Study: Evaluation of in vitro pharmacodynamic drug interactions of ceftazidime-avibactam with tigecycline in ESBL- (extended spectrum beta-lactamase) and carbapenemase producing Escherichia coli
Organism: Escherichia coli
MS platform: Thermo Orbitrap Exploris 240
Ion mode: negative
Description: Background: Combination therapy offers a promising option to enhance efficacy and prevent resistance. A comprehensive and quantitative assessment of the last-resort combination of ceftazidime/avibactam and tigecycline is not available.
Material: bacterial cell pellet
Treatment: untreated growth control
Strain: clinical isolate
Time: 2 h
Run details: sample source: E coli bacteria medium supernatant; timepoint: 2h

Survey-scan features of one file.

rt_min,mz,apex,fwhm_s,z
0.85,277.1446,6.5e5,2,-
0.85,183.1392,6.3e5,4,-
0.85,305.1608,5.7e5,3,-
0.85,99.0452,4.7e5,4,-
0.85,241.1447,4.6e5,8,-
0.85,363.2029,4.3e5,4,-
0.85,321.1557,3.7e5,4,-
0.85,257.2123,3.5e5,3,-
0.85,283.1916,2.7e5,3,-
0.85,253.1810,2.5e5,3,-
0.85,195.1028,2.3e5,3,-
0.85,305.1970,1.9e5,4,-
0.85,95.0503,1.9e5,3,-
0.85,207.1392,1.8e5,3,-
0.85,311.2228,1.8e5,3,-
0.85,245.1395,1.7e5,4,-
0.85,263.1654,1.5e5,3,-
0.86,106.0412,1.4e6,3,-
0.86,236.1055,7.4e5,3,-
0.86,243.1967,6.8e5,3,-
0.86,241.1811,5.1e5,3,-
0.86,241.1083,4.6e5,3,-
0.86,298.0247,4.2e5,4,-
0.86,227.1654,3.7e5,3,-
0.86,236.0965,3.3e5,2,-
0.86,307.1552,3.0e5,3,-
0.86,229.1810,2.8e5,4,-
0.86,259.1552,2.6e5,8,-
0.86,297.1707,2.6e5,4,-
0.86,229.1446,2.5e5,6,-
0.86,315.2542,2.4e5,4,-
0.86,421.2451,2.2e5,4,-
0.86,279.0906,2.1e5,3,-
0.86,137.0610,1.9e5,4,-
0.86,243.1602,1.7e5,4,-
0.86,111.0453,1.6e5,5,-
0.86,333.1557,1.4e5,3,-
0.86,287.2229,1.4e5,4,-
0.86,269.1759,1.2e5,3,-
0.87,509.2886,1.4e6,3,1
0.87,209.1548,8.8e5,4,-
0.87,213.1497,7.9e5,4,-
0.87,169.1235,6.4e5,3,-
0.87,269.1395,5.5e5,4,1
0.87,76.4999,5.1e5,2,-
0.87,187.1339,3.0e5,6,-
0.87,134.8663,2.7e5,27,-
0.87,215.1653,2.7e5,3,-
0.87,329.1527,2.5e5,3,-
0.87,281.1761,1.9e5,6,-
0.87,315.1815,1.7e5,3,-
0.87,329.2336,1.6e5,4,-
0.87,266.0744,1.5e5,5,-
0.87,325.1662,1.4e5,5,-
0.87,265.1811,1.3e5,3,-
0.87,183.1028,1.2e5,4,-
0.87,261.1345,1.1e5,4,-
0.87,285.2073,1.0e5,6,-
0.87,187.0977,9.3e4,4,-
0.88,253.1446,1.7e6,3,-
0.88,143.1079,1.6e6,3,-
0.88,700.4916,1.2e6,7,1
0.88,478.2941,1.2e6,2,1
0.88,242.1763,1.1e6,4,-
0.88,452.2787,7.2e5,2,1
0.88,483.2731,5.1e5,3,-
0.88,481.2574,4.6e5,3,-
0.88,155.1079,4.3e5,3,-
0.88,78.0572,4.2e5,2,-
0.88,177.0923,4.1e5,3,-
0.88,448.2740,3.5e5,2,-
0.88,420.2431,3.3e5,2,-
0.88,200.9995,2.4e5,4,-
0.88,495.2726,2.2e5,3,-
0.88,186.1137,2.1e5,4,-
0.88,185.1185,2.0e5,4,-
0.88,351.1849,1.5e5,3,-
0.88,201.1498,1.4e5,2,-
0.88,267.0717,1.1e5,4,-
0.88,271.1664,1.0e5,9,-
0.88,658.4448,1.0e5,4,-
0.88,125.9004,9.0e4,8,-
0.90,660.4606,2.2e6,6,1
0.90,674.4760,1.3e6,7,1
0.90,686.4760,1.1e6,6,1
0.90,76.4999,8.5e5,6,-
0.90,676.4924,8.1e5,7,1
0.90,634.4451,6.8e5,6,1
0.90,165.0228,4.2e5,7,-
0.90,648.4605,3.6e5,6,1
0.90,632.4291,2.4e5,5,1
0.90,76.6114,2.3e5,7,-
0.90,79.3906,2.2e5,6,-
0.90,306.0766,1.9e5,7,-
0.90,78.1687,1.6e5,6,-
0.90,79.7260,1.5e5,7,-
0.90,121.0296,1.5e5,19,-
0.90,712.4911,1.3e5,4,-
0.90,416.3750,1.1e5,3,-
0.90,73.6093,1.1e5,6,-
0.90,82.5052,8.8e4,6,-
0.91,730.5395,1.4e6,8,1
0.91,79.6145,5.0e5,6,-
0.91,191.0199,2.3e5,8,-
0.92,201.0256,4.2e5,9,1
0.92,756.5537,3.0e5,7,1
0.92,136.8633,1.7e5,10,-
0.92,102.0562,1.3e5,11,-
0.92,133.0144,1.3e5,4,-
0.94,83.0584,4.6e5,4,-
0.94,719.5287,2.5e5,8,-
0.94,745.5579,1.3e5,6,-
0.94,96.9698,9.0e4,4,-
0.94,166.9839,8.8e4,11,-
0.95,692.5138,1.2e5,8,-
0.95,127.0013,1.0e5,5,-
0.96,157.1236,2.2e6,5,-
0.96,141.0171,9.2e5,8,-
0.97,249.1359,1.1e5,11,-
0.98,277.0597,1.2e5,4,-
0.99,340.1882,3.3e5,9,1
0.99,376.1650,2.0e5,9,1
0.99,163.0403,1.3e5,8,-
0.99,241.0832,1.2e5,4,-
1.00,156.9910,2.1e5,27,-
1.00,133.9919,1.0e5,14,-
1.02,127.0014,1.1e5,19,-
1.03,485.0691,1.5e5,7,1
1.04,134.8948,1.3e6,10,-
1.05,141.0171,7.9e5,8,-
1.06,61.0183,2.1e6,2,-
1.06,124.0518,8.6e4,6,-
1.06,158.9393,8.1e4,21,-
1.08,136.8918,4.1e5,16,-
1.08,135.8949,1.4e5,16,-
1.09,136.8634,1.5e5,9,-
1.10,106.0412,1.3e6,4,-
1.11,65.0146,5.8e5,6,-
1.13,111.0201,1.0e6,3,-
1.14,167.8369,1.6e6,10,-
1.14,173.8293,1.9e5,11,-
1.14,136.8634,1.5e5,8,-
1.14,338.1977,1.3e5,11,-
1.15,61.0183,2.0e6,4,-
1.15,169.8339,1.5e6,10,-
1.15,132.8680,6.4e5,16,-
1.15,171.8321,5.7e5,10,-
1.18,83.0251,1.5e6,6,-
1.18,97.0408,5.9e5,6,-
1.18,124.0517,2.7e5,5,-
1.19,163.9085,1.2e5,6,-
1.21,160.9357,1.1e5,9,-
1.22,133.0521,3.2e5,2,-
1.22,204.9349,8.5e4,9,-
1.24,83.0251,2.0e6,5,-
1.24,116.9286,1.1e6,2,-
1.24,145.0522,4.6e5,4,-
1.24,194.9060,3.3e5,6,-
1.24,130.0412,3.2e5,5,-
1.24,147.0678,2.2e5,5,-
1.24,110.0361,1.4e5,4,-
1.25,236.9530,8.0e4,5,-
1.26,130.9443,3.6e5,15,-
1.26,252.1005,3.2e5,3,-
1.26,212.0944,2.6e5,3,-
1.26,239.1053,2.4e5,3,-
1.26,190.0736,1.9e5,3,-
1.26,212.8349,9.2e4,4,-
1.26,242.1049,9.0e4,7,-
1.26,182.0474,8.2e4,2,-
1.27,690.5070,4.4e5,13,-
1.27,253.1115,2.7e5,4,-
1.27,239.1262,1.7e5,4,-
1.27,173.9577,1.2e5,16,-
1.27,166.9839,1.1e5,18,-
1.27,277.1484,9.7e4,3,-
1.27,363.1851,9.6e4,4,-
1.27,232.9791,8.2e4,9,-
1.28,676.4924,2.7e5,13,-
1.28,756.5540,1.8e5,12,1
1.28,121.0292,1.5e5,12,-
1.28,397.2270,1.2e5,18,-
1.28,732.5453,1.1e5,15,-
1.28,705.5161,1.1e5,16,-
1.28,731.4867,1.0e5,9,-
1.28,708.5002,9.0e4,16,-
1.28,745.5572,8.0e4,12,-
1.29,742.5389,1.5e6,18,-
1.29,715.5108,1.2e6,13,-
1.29,728.5232,1.2e6,18,-
1.29,119.0171,8.2e5,22,-
1.29,196.9945,6.6e5,13,-
1.29,663.4799,5.3e5,17,-
1.29,100.9337,5.3e5,13,-
1.29,154.9476,2.6e5,13,-
1.29,309.1747,2.2e5,10,-
1.29,292.9461,2.1e5,15,-
1.29,76.5000,1.5e5,6,-
1.29,328.1689,1.5e5,10,-
1.29,78.0573,1.4e5,6,-
1.29,136.8634,1.4e5,6,-
1.29,171.8320,1.3e5,9,-
1.29,79.6146,1.3e5,13,-
1.29,316.9823,1.0e5,18,-
1.29,770.4951,8.9e4,11,-
1.29,763.5396,8.4e4,8,-
1.29,717.4712,8.3e4,10,-
1.29,186.9738,8.2e4,5,-
1.30,172.9581,1.2e6,13,-
1.30,256.9612,1.1e6,16,-
1.30,292.8917,6.2e5,15,-
1.30,94.9807,5.3e5,21,-
1.30,179.0383,4.8e5,23,-
1.30,166.0545,3.8e5,23,-
1.30,334.9388,2.7e5,14,-
1.30,221.0308,1.6e5,16,-
1.30,208.9348,1.6e5,10,-
1.30,293.8912,1.2e5,18,-
1.30,721.5037,1.1e5,7,1
1.30,353.2167,9.1e4,21,-
1.31,232.9248,1.4e6,15,-
1.31,265.1480,8.6e5,22,1
1.31,379.2528,1.9e5,10,-
1.31,234.9216,1.6e5,13,-
1.31,258.9579,1.5e5,11,-
1.31,327.1910,1.0e5,8,-
1.31,336.8986,8.3e4,11,-
1.32,109.0408,1.9e6,4,-
1.32,131.0364,1.6e6,4,-
1.32,120.0568,1.4e6,4,-
1.32,124.0518,1.4e6,4,-
1.32,118.0412,1.2e6,4,-
1.32,121.0521,1.2e6,4,-
1.32,68.0142,9.1e5,8,-
1.32,136.0518,6.3e5,3,-
1.32,97.0408,6.0e5,4,-
1.32,134.0361,5.7e5,8,-
1.32,148.0518,5.3e5,4,-
1.32,96.0568,4.0e5,4,-
1.32,150.0674,4.0e5,4,-
1.32,95.0252,3.7e5,8,-
1.32,138.0674,3.5e5,4,-
1.32,106.0560,3.1e5,4,-
1.32,134.0725,2.8e5,4,-
1.32,98.0248,2.4e5,19,-
1.32,81.0459,2.2e5,6,-
1.32,143.0365,2.2e5,9,-
1.32,293.1799,2.0e5,8,-
1.32,80.0255,2.0e5,16,-
1.32,121.0409,1.8e5,19,-
1.32,257.9608,1.7e5,11,-
1.32,178.0624,1.5e5,23,-
1.32,92.0336,1.0e5,6,-
1.32,119.0252,1.0e5,6,-
1.32,123.0677,8.8e4,13,-
1.32,127.0514,8.2e4,4,-
1.33,310.9023,7.0e5,12,-
1.33,351.2214,2.6e5,17,-
1.33,233.9244,2.2e5,16,-
1.33,284.9692,1.9e5,10,-
1.33,136.9914,1.4e5,21,-
1.34,705.4711,1.0e5,11,-
1.34,84.0092,1.0e5,13,-
1.34,84.0205,8.7e4,6,-
1.35,185.1549,2.7e5,23,-
1.35,686.9724,1.7e5,19,-
1.35,353.2009,1.5e5,21,-
1.35,140.9863,1.1e5,23,-
1.35,294.8884,9.6e4,14,-
1.35,298.1298,9.5e4,19,-
1.35,342.9984,9.0e4,16,-
1.35,713.9961,8.9e4,12,-
1.36,116.9287,2.2e6,8,-
1.36,312.1723,1.3e6,9,1
1.36,208.9186,1.3e5,16,-
1.36,337.2058,1.2e5,21,-
1.36,219.1028,1.1e5,5,-
1.37,585.3434,1.8e5,13,-
1.37,225.1110,1.4e5,4,-
1.37,311.9019,1.1e5,18,-
1.37,299.0082,1.0e5,14,-
1.37,125.8992,9.9e4,22,-
1.37,88.0041,9.6e4,15,-
1.37,214.8329,8.4e4,7,-
1.37,316.9280,8.3e4,14,-
1.37,688.9855,8.0e4,5,-
1.38,143.1079,2.3e6,4,1
1.38,131.0364,1.5e6,3,-
1.38,82.0299,6.0e5,8,-
1.38,104.0256,4.8e5,10,-
1.38,313.1648,3.2e5,7,-
1.38,319.2315,1.7e5,13,-
1.38,239.0958,1.3e5,4,-
1.38,139.0514,9.4e4,11,-
1.38,205.9374,9.2e4,25,-
1.38,123.0201,8.6e4,6,-
1.39,66.0098,1.3e6,6,-
1.39,99.0201,1.3e6,3,-
1.39,90.0098,1.2e6,3,-
1.39,69.0095,1.0e6,3,-
1.39,108.0204,8.3e5,3,-
1.39,352.2135,3.0e5,32,-
1.39,701.9955,1.9e5,21,-
1.39,89.0146,1.7e5,14,-
1.39,235.1215,1.5e5,13,-
1.39,94.0048,1.4e5,6,-
1.39,280.9976,1.4e5,17,-
1.39,314.9281,1.2e5,18,-
1.39,150.0310,1.1e5,6,-
1.39,420.9758,1.1e5,13,-
1.39,315.2543,1.1e5,6,-
1.39,337.1848,9.5e4,9,-
1.39,680.9723,9.2e4,19,-
1.41,673.4626,2.0e5,21,-
1.41,313.0788,8.5e4,15,-
1.42,297.1531,2.1e6,8,1
1.42,263.1290,1.7e5,3,-
1.42,323.1688,1.2e5,12,-
1.42,133.0409,9.9e4,16,-
1.42,244.0842,9.0e4,12,-
1.43,305.2158,5.7e5,13,1
1.43,169.1236,1.9e5,4,-
1.43,180.9237,9.2e4,24,-
1.43,298.0249,8.9e4,10,-
1.44,116.9287,2.2e6,4,-
1.44,211.0739,5.6e5,4,-
1.44,205.0732,5.3e5,9,-
1.44,266.1161,4.2e5,5,-
1.44,216.0892,3.9e5,4,-
1.44,174.0787,3.6e5,10,-
1.44,158.0474,3.3e5,9,-
1.44,187.0739,3.1e5,4,-
1.44,278.1160,2.5e5,9,-
1.44,255.1002,2.4e5,4,-
1.44,291.1114,2.3e5,6,-
1.44,155.0365,2.2e5,9,-
1.44,250.0848,1.9e5,7,-
1.44,275.0113,1.8e5,14,-
1.44,222.0787,1.8e5,9,-
1.44,276.1004,1.7e5,7,-
1.44,218.1048,1.7e5,5,-
1.44,165.0783,1.6e5,8,-
1.44,158.0726,1.6e5,6,-
1.44,203.0940,1.4e5,12,-
1.44,176.0943,1.3e5,16,-
1.45,186.0787,2.0e6,4,-
1.45,171.0678,2.0e6,4,1
1.45,213.0896,2.0e6,3,1
1.45,157.0522,1.7e6,6,1
1.45,172.0631,1.7e6,4,-
1.45,225.0896,1.4e6,4,-
1.45,163.0627,1.2e6,11,-
1.45,159.0678,1.2e6,6,-
1.45,198.0787,1.2e6,4,1
1.45,252.1005,9.2e5,5,1
1.45,210.0787,8.2e5,2,-
1.45,184.0630,7.9e5,4,-
1.45,237.0896,7.5e5,6,-
1.45,200.0944,7.0e5,4,-
1.45,239.1052,6.2e5,4,-
1.45,212.0943,5.9e5,4,-
1.45,227.1052,5.6e5,6,-
1.45,173.0835,5.6e5,4,-
1.45,175.0627,5.5e5,4,-
1.45,196.0630,5.5e5,4,-
1.45,183.0678,5.4e5,3,-
1.45,188.0944,5.0e5,4,-
1.45,169.0522,4.8e5,3,-
1.45,185.0834,4.7e5,5,-
1.45,161.0835,4.5e5,10,-
1.45,202.0736,4.3e5,4,-
1.45,189.0784,4.2e5,4,-
1.45,223.0739,4.1e5,4,-
1.45,264.1004,4.0e5,6,-
1.45,190.0736,4.0e5,4,-
1.45,177.0783,3.9e5,11,-
1.45,243.1002,3.9e5,2,-
1.45,214.0736,3.7e5,4,-
1.45,187.0627,3.7e5,8,-
1.45,204.0892,3.5e5,6,-
1.45,199.0739,3.5e5,4,-
1.45,162.0787,3.5e5,4,-
1.45,162.0675,3.4e5,3,-
1.45,201.0895,3.1e5,6,-
1.45,240.1005,3.1e5,8,-
1.45,182.0474,3.1e5,6,-
1.45,173.0470,3.0e5,6,-
1.45,224.0943,3.0e5,7,-
1.45,238.0849,2.9e5,4,-
1.45,279.1113,2.9e5,4,-
1.45,251.1052,2.8e5,6,-
1.45,228.0893,2.7e5,8,-
1.45,254.1162,2.7e5,6,-
1.45,188.0579,2.6e5,12,-
1.45,229.0845,2.6e5,4,-
1.45,226.0848,2.5e5,5,-
1.45,161.0471,2.5e5,20,-
1.45,156.0569,2.3e5,6,-
1.45,160.0518,2.2e5,5,-
1.45,230.1049,2.2e5,6,-
